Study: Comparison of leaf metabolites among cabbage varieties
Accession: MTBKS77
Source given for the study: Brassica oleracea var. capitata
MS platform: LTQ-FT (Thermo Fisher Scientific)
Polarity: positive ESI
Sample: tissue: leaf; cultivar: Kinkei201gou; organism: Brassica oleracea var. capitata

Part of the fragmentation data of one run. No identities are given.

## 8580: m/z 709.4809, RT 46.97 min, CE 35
597.4345/999
691.2548/39

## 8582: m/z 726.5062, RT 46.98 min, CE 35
329.1087/280
342.2989/270
366.4022/503
400.0457/287
444.5396/212
451.3086/461
466.3201/379
484.2249/305
610.5394/369
613.8307/554
614.7191/999
637.2063/453
646.7773/589
695.0310/403

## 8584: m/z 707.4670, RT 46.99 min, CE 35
595.4546/999
613.5969/69
689.3349/37

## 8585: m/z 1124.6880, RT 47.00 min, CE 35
994.5406/51
995.5247/66
1038.6255/31
1065.6394/641
1066.6099/999
1096.6428/39
1105.6523/154
1106.6292/245

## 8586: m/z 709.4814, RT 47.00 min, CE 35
596.7124/172
597.4667/999
691.3013/37

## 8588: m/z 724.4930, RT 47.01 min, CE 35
317.3416/322
363.1684/158
411.1713/215
433.2235/174
468.2076/425
514.2939/466
552.2955/198
573.3972/146
595.1572/451
608.4356/149
612.0882/999
638.5009/189
644.5278/213
666.7406/226

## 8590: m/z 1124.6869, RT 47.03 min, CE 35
994.6801/46
995.7329/64
1038.7039/33
1065.8557/586
1066.6670/999
1067.7327/31
1096.7283/39
1105.7449/102
1106.6571/259

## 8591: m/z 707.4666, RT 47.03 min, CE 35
503.4127/36
521.4990/30
595.5410/999
613.5250/78
689.7520/50

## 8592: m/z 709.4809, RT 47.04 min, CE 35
579.4420/31
595.8243/39
597.0142/370
597.6267/999
611.3105/37
691.1819/65

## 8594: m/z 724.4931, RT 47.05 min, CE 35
317.1851/547
367.3109/366
410.4144/455
439.3928/272
468.1387/464
524.1791/303
525.2087/289
586.0440/371
587.5088/262
607.2698/999
612.6334/346
651.2968/283
706.6072/560
707.4968/310

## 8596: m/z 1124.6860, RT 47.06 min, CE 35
994.5125/51
995.6450/67
1065.6405/609
1066.6071/999
1105.6554/130
1106.6483/256

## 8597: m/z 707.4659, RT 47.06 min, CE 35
559.5095/40
577.4525/30
595.4575/999
613.4241/52

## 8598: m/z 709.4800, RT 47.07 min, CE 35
597.3867/999

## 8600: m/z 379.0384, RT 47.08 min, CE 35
309.9634/302
310.9697/999

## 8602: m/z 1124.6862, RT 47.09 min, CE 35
994.5809/59
995.6208/70
1037.6862/31
1038.6440/34
1065.6294/865
1066.5942/999
1095.6306/33
1096.6060/36
1105.6455/196
1106.6434/256

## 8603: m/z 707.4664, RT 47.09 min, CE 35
577.3854/65
595.4433/999
613.4373/93

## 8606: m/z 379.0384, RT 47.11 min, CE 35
310.0591/354
311.0158/999

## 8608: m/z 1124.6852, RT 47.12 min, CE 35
994.6337/40
995.5938/62
1038.7305/38
1065.5774/420
1066.5718/999
1096.6133/38
1105.6797/98
1106.6514/256

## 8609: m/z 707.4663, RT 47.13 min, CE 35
595.4441/999
613.4429/61

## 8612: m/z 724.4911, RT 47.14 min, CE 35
318.3133/313
322.3549/275
368.2384/264
464.3946/562
468.5168/185
515.5749/342
525.3608/298
607.3181/330
612.2554/999
624.3769/195
664.1677/224
688.5800/353
705.9706/641
706.6022/312

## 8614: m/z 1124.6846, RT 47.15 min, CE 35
994.5175/46
995.5804/68
1038.6328/41
1065.6522/567
1066.6252/999
1096.6484/42
1105.6830/169
1106.6738/250

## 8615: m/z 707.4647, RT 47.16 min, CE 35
499.3865/53
503.4827/31
577.4153/41
595.5001/999
613.4742/115

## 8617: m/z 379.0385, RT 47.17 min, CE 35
310.0013/317
310.9789/999

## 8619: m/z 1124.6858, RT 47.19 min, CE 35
994.7025/58
995.7136/73
1038.7234/32
1065.6534/758
1066.6063/999
1095.5958/31
1096.6067/32
1105.6521/152
1106.5793/246

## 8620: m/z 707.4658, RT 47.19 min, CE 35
539.5670/34
577.6313/33
595.5029/999
609.3781/32
613.4998/37

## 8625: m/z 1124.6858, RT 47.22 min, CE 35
994.5388/49
995.6066/66
1038.5793/32
1065.6631/637
1066.6086/999
1096.6388/42
1105.7222/154
1106.6631/259

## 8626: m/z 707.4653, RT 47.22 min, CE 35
577.3945/39
595.4113/999
613.5358/43
675.5053/30
689.2028/34

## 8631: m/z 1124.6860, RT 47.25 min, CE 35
994.5480/72
995.7113/65
1037.6542/34
1038.6416/40
1065.6293/906
1066.6282/999
1095.5984/31
1096.5680/43
1105.6267/213
1106.6323/280

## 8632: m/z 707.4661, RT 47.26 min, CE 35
559.5392/30
594.1921/36
595.4359/999
613.4605/50

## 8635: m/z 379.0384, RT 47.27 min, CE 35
309.9876/329
310.9636/999
